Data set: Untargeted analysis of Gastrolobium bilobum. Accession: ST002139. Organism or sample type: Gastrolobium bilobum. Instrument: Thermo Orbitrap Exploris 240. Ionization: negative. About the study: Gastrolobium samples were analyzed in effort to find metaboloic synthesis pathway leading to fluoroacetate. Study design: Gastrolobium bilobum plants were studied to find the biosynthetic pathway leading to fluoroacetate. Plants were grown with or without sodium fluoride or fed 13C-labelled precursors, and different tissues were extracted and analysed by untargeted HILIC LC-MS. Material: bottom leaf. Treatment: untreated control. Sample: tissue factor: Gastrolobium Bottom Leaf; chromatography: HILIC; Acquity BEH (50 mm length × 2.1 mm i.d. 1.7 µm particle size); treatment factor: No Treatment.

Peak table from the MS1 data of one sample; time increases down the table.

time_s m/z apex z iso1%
32 116.0353 9.3e4 - -
32 102.9488 7.5e4 - -
32 231.9436 6.8e4 - -
32 363.1046 1.4e5 1 17
32 129.9758 1.2e5 - -
32 189.0404 6.3e4 - -
32 155.8742 5.6e4 - -
32 391.0801 5.5e4 - -
32 531.1174 5.0e4 - -
33 145.0506 1.8e5 - -
33 382.1356 8.1e4 - -
33 214.1085 1.3e5 - -
33 472.1464 4.9e4 - -
33 265.8774 4.8e4 - -
33 567.2085 5.5e4 - -
33 448.1417 5.2e4 - -
34 451.2019 4.2e5 1 19
34 549.1766 8.7e4 - -
34 485.1118 7.3e4 - -
34 175.9812 8.7e4 - -
34 50.0224 8.0e4 - -
34 409.1507 6.2e4 - -
34 101.9414 5.3e4 - -
34 499.1798 5.9e5 1 25
34 434.2116 3.9e5 - -
34 357.0980 1.7e5 1 21
34 515.1537 5.1e4 - -
34 167.8367 6.8e4 - -
34 389.1351 1.5e5 - -
34 379.1976 7.0e4 - -
34 424.1644 5.4e4 - -
35 447.0933 1.5e5 1 26
35 229.9523 5.1e4 - -
35 162.8391 1.8e5 - -
35 337.1141 8.3e4 - -
35 200.9497 7.6e4 - -
35 396.1512 3.1e5 - -
35 369.1322 5.9e4 - -
35 447.1339 8.0e4 - -
35 68.9957 1.5e5 - -
35 128.9596 1.3e5 - -
35 354.1043 7.8e4 - -
35 169.8340 7.6e4 - -
35 510.0889 4.8e4 - -
35 160.8420 1.6e5 - -
35 165.0226 8.8e4 - -
35 173.0456 8.8e4 - -
35 293.1761 5.8e4 - -
36 379.1612 2.0e5 1 22
36 164.8361 6.2e4 - -
36 397.1547 5.2e4 - -
36 336.8589 4.8e4 - -
36 247.9631 1.6e5 - -
36 185.9626 9.1e4 - -
36 189.9316 7.7e4 - -
36 368.1199 7.5e4 - -
36 139.0037 7.3e4 - -
36 137.0357 5.0e4 - -
36 423.1793 3.8e5 1 23
36 173.9625 1.8e5 - -
36 163.0401 1.2e5 - -
36 182.9936 9.8e4 - -
36 157.9676 9.5e4 - -
36 201.9575 9.4e4 - -
36 190.9654 8.9e4 - -
36 248.9603 4.8e4 - -
36 185.0819 1.5e5 - -
36 421.2445 6.3e4 - -
36 232.9313 5.7e5 1 19
36 344.9791 9.2e4 - -
36 438.2348 7.2e4 - -
36 168.9894 7.1e4 - -
36 316.7392 6.1e4 - -
36 227.0597 5.5e4 - -
36 161.0456 1.4e5 - -
36 392.1564 9.5e4 - -
36 136.8630 7.7e4 - -
36 351.1298 6.5e4 - -
36 201.0769 5.1e4 - -
37 404.1199 1.3e5 - -
37 98.9392 7.5e4 - -
37 375.1661 1.7e5 1 28
37 387.1299 1.6e5 1 27
37 438.1618 8.4e4 - -
37 249.9424 5.7e4 - -
37 217.1082 5.6e4 - -
37 339.8384 7.4e4 - -
37 258.9159 1.6e5 - -
37 349.8671 6.1e4 - -
37 313.1060 5.3e4 - -
37 335.8909 4.8e4 - -
37 440.1313 9.9e4 - -
37 336.0856 2.1e5 - -
37 379.1149 5.2e4 - -
37 342.8773 4.8e4 - -
37 388.0887 2.3e5 1 16
37 338.0827 7.1e4 - -
37 447.1874 6.2e4 - -
38 363.1049 3.0e5 1 16
38 551.1921 5.1e4 - -
